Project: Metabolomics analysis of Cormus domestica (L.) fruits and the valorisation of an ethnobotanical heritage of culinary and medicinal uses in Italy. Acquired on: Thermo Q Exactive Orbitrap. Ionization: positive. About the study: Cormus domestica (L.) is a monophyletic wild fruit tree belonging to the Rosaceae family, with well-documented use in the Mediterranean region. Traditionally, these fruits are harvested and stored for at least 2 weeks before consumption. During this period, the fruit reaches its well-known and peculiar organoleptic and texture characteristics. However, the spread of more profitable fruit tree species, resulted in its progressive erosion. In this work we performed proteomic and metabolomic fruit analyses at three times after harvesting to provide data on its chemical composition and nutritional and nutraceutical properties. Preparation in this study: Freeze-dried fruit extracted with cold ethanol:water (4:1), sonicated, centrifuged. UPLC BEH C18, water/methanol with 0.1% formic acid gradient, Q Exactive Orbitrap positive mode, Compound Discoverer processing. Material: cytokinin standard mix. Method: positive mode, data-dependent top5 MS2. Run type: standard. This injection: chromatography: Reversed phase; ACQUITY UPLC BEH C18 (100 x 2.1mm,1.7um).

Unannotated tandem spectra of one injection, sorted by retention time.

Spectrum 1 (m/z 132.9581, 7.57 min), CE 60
strong (>30%): 105.0034 86.9928
medium (5-30%): 119.0191 123.0139 68.9822 56.9424 72.9372 90.9477 91.0241
weak (<5%): 104.9636 59.9304 118.9674

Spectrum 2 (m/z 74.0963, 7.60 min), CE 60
strong (>30%): 74.0965
weak (<5%): 56.0497

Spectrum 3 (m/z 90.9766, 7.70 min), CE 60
strong (>30%): 65.0385 62.9818 59.0492 62.0934

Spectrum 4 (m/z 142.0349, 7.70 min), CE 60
strong (>30%): 105.0034 56.9424 113.9638 72.9372 86.9928 128.0194 100.0244 131.9744 64.9273 90.9477
medium (5-30%): 118.0350 68.9823 123.0140 114.9639 119.0193 59.9303 55.9346 82.0139 118.9681 136.9536
weak (<5%): 108.9585 100.8945

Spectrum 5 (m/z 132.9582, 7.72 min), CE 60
strong (>30%): 105.0034 86.9928
medium (5-30%): 119.0191 123.0140 68.9822 56.9424 90.9478 72.9372 91.0240
weak (<5%): 59.9303 104.9635 118.9675

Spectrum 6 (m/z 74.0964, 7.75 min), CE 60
strong (>30%): 74.0965
weak (<5%): 56.0497

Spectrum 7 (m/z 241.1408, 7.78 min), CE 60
strong (>30%): 241.1419 93.0700 91.0543 69.0698 81.0698 181.0480 97.0649 79.0543 67.0544 135.1169 109.1011 209.1164 55.0544
medium (5-30%): 159.0656 105.0700 139.0760 57.0700 57.0335 90.9722 56.9647 124.0767 83.0859

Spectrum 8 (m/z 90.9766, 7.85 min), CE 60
strong (>30%): 65.0386 62.9819 59.0494 61.0284 58.9162

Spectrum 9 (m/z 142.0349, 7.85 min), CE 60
strong (>30%): 105.0034 56.9424 86.9928 100.0245 72.9372 128.0194 113.9639
medium (5-30%): 64.9273 90.9477 131.9744 68.9822 118.0350 123.0139 114.9640 119.0191 118.9679 55.9345 59.9303 82.0138
weak (<5%): 137.0295 74.9528 100.8945

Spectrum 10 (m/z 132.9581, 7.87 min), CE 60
strong (>30%): 105.0034 86.9928
medium (5-30%): 119.0191 123.0139 68.9822 56.9424 72.9372 90.9477
weak (<5%): 91.0241 59.9303 104.9634

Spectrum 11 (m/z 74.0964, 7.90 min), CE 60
strong (>30%): 74.0965
weak (<5%): 56.0497

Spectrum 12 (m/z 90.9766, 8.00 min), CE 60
strong (>30%): 62.9818 59.0493 65.0385

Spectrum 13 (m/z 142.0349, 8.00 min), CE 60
strong (>30%): 105.0034 56.9424 86.9928 113.9639 128.0194 100.0245 72.9372 90.9478 131.9743
medium (5-30%): 118.0350 64.9274 68.9822 123.0139 114.9642 119.0193 59.9303 55.9346 82.0140 100.8947 118.9675 74.9529
weak (<5%): 137.0296

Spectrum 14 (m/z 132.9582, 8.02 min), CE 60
strong (>30%): 105.0034 86.9928
medium (5-30%): 119.0191 68.9822 123.0140 56.9424 72.9372 90.9478 104.9635 91.0242
weak (<5%): 59.9304 118.9676

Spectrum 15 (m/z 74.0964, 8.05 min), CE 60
strong (>30%): 74.0965
weak (<5%): 56.0497

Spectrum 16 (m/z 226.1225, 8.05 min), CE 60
strong (>30%): 91.0543
medium (5-30%): 65.0386
weak (<5%): 226.1230

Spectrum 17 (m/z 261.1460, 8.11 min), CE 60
strong (>30%): 261.1487
weak (<5%): 91.0548 56.9649 84.9600 70.0653 81.0703 248.8294 131.0856 171.0568 65.9169 67.0545

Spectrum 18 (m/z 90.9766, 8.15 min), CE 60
strong (>30%): 62.9818 65.0387 59.0491 80.0970

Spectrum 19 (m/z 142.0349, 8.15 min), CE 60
strong (>30%): 105.0034 56.9425 72.9372 113.9639 86.9928 100.0245 128.0194 64.9273
medium (5-30%): 118.0350 90.9477 131.9745 123.0139 68.9821 119.0193 55.9346 114.9643 118.9677 82.0139 59.9303 100.8943 110.0092
weak (<5%): 136.9534

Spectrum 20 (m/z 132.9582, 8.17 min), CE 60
strong (>30%): 105.0034 86.9928
medium (5-30%): 119.0191 68.9822 123.0140 56.9424 72.9372 90.9478 104.9635
weak (<5%): 59.9304 91.0241 118.9676 101.0086

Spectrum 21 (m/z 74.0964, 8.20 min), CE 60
strong (>30%): 74.0965
weak (<5%): 56.0497

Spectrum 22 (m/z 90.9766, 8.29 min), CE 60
strong (>30%): 59.0493 65.0386 62.9819 80.0747

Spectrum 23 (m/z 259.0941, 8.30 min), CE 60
strong (>30%): 259.0945 84.9599 113.9372 91.0542 56.9650 71.0489
medium (5-30%): 69.0701

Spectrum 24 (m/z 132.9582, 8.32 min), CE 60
strong (>30%): 105.0034 86.9928 119.0191
medium (5-30%): 68.9822 123.0140 56.9424 72.9372 90.9478 104.9635 91.0241
weak (<5%): 59.9304 101.0085

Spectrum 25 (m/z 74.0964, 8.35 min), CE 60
strong (>30%): 74.0965
weak (<5%): 56.0497

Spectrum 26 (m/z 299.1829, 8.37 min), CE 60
strong (>30%): 299.1834
weak (<5%): 171.0917 84.9596 98.9754 214.1107 56.9649 199.0864 81.0701 209.0446 147.0254 142.8987 73.9058 63.9992 60.9636 57.0703

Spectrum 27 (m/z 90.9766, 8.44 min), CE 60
strong (>30%): 62.9818 65.0385 61.0285 59.0492 80.9699

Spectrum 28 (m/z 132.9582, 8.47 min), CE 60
strong (>30%): 105.0035 86.9928
medium (5-30%): 119.0191 68.9822 123.0140 56.9424 72.9372 90.9478 104.9634 91.0241
weak (<5%): 59.9304 101.0085

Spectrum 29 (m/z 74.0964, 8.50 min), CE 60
strong (>30%): 74.0965
weak (<5%): 56.0497

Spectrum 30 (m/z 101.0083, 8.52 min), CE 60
strong (>30%): 55.0545 59.0493
medium (5-30%): 83.0492 86.9931

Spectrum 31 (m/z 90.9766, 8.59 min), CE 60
strong (>30%): 62.9818 65.0384 59.0494

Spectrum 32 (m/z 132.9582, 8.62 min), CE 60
strong (>30%): 105.0034 86.9928
medium (5-30%): 119.0191 68.9822 123.0139 56.9424 72.9372 90.9478 91.0241
weak (<5%): 104.9635 101.0086 59.9304 118.9674

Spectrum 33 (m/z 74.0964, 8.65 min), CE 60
strong (>30%): 74.0965
weak (<5%): 56.0497

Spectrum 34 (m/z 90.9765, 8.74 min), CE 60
strong (>30%): 65.0386 62.9818 59.0492 61.0288 73.0622

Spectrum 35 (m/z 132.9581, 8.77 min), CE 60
strong (>30%): 105.0035 86.9928 119.0191
medium (5-30%): 68.9822 123.0139 56.9424 72.9372 90.9477 91.0241
weak (<5%): 59.9304 104.9635 101.0085

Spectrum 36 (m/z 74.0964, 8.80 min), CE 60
strong (>30%): 74.0965
weak (<5%): 56.0497

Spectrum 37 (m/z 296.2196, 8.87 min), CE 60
strong (>30%): 296.2203
weak (<5%): 264.1961 229.2034 140.1525 76.0817

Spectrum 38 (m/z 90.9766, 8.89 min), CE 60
strong (>30%): 62.9818 65.0386 59.0492 61.0283 67.0476

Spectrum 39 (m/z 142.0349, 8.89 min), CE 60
strong (>30%): 105.0034 56.9424 86.9928 113.9638 100.0244 128.0194 72.9372
medium (5-30%): 131.9743 90.9477 118.0350 64.9274 68.9822 123.0140 119.0190 114.9644 55.9346 118.9678 59.9305 82.0139
weak (<5%): 137.0298 110.0087 136.9536

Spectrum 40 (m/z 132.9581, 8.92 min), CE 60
strong (>30%): 105.0034 86.9928
medium (5-30%): 119.0191 68.9822 123.0139 56.9424 72.9372 91.0240 90.9478
weak (<5%): 104.9635 101.0086

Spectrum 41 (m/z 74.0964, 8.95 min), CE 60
strong (>30%): 74.0965
weak (<5%): 56.0497

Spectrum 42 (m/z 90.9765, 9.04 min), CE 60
strong (>30%): 62.9817 59.0492 65.0385 90.9765
medium (5-30%): 68.0690 78.0615

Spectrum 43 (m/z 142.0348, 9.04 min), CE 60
strong (>30%): 105.0034 56.9424 86.9928 100.0244 128.0193 72.9372 113.9639
medium (5-30%): 131.9745 118.0349 90.9477 123.0139 68.9822 64.9272 119.0194 82.0139 55.9345 114.9639
weak (<5%): 59.9303 142.0355 114.0919 100.8946 108.9585

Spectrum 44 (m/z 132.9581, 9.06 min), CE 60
strong (>30%): 105.0034 86.9928 119.0191
medium (5-30%): 68.9822 123.0140 56.9424 72.9372 90.9477 91.0241
weak (<5%): 104.9636 101.0086 59.9304

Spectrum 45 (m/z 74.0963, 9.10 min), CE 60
strong (>30%): 74.0965
weak (<5%): 56.0497

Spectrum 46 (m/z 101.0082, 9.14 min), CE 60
strong (>30%): 59.0493 55.0544
medium (5-30%): 83.0493 86.9928

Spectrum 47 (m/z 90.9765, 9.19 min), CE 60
strong (>30%): 62.9818 61.0285 59.0493 65.0386

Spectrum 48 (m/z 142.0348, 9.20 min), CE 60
strong (>30%): 105.0034 56.9424 86.9928 100.0244 128.0193 113.9640 72.9372
medium (5-30%): 118.0350 123.0139 90.9478 131.9746 68.9822 64.9272 119.0187 82.0140 59.9304 137.0294 118.9674
weak (<5%): 136.9527 55.9348 114.9640 58.0653

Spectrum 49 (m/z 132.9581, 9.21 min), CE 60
strong (>30%): 105.0034 86.9928
medium (5-30%): 119.0191 68.9822 123.0139 56.9424 72.9372 90.9478 91.0241
weak (<5%): 104.9635 59.9303 101.0086

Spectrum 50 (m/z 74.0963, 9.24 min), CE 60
strong (>30%): 74.0965
weak (<5%): 56.0497

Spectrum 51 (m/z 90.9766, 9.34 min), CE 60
strong (>30%): 62.9819 59.0493 65.0387
medium (5-30%): 65.9318

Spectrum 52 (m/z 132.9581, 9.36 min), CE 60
strong (>30%): 105.0034 86.9928 119.0190
medium (5-30%): 68.9822 123.0139 56.9424 72.9372 91.0241
weak (<5%): 101.0085 90.9478 104.9634

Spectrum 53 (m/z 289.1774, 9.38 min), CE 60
strong (>30%): 201.0889
weak (<5%): 90.9767

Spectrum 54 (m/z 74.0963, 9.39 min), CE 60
strong (>30%): 74.0965
weak (<5%): 56.0497

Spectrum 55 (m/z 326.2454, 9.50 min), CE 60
strong (>30%): 60.0810

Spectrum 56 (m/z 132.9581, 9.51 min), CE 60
strong (>30%): 105.0034 86.9928 119.0191
medium (5-30%): 68.9822 123.0139 56.9424 72.9372 91.0241 90.9478
weak (<5%): 104.9634 101.0085

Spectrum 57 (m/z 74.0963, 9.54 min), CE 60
strong (>30%): 74.0965
weak (<5%): 56.0497

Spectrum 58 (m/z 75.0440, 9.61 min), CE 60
strong (>30%): 75.0442
weak (<5%): 73.0232

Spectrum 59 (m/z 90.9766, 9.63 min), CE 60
strong (>30%): 62.9818 65.0387 59.0493
medium (5-30%): 73.0842

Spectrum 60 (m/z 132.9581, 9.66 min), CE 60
strong (>30%): 105.0034 86.9928 119.0191
medium (5-30%): 68.9822 123.0139 56.9424
weak (<5%): 101.0085 91.0240 72.9372 59.9304 104.9634

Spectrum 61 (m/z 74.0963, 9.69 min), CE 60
strong (>30%): 74.0965
weak (<5%): 56.0497

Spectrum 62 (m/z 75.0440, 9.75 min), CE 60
strong (>30%): 75.0442 75.0998
weak (<5%): 74.9879

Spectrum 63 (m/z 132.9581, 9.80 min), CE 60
strong (>30%): 105.0034 86.9928 119.0191
medium (5-30%): 68.9822 123.0140 56.9424 91.0241
weak (<5%): 72.9372 101.0085
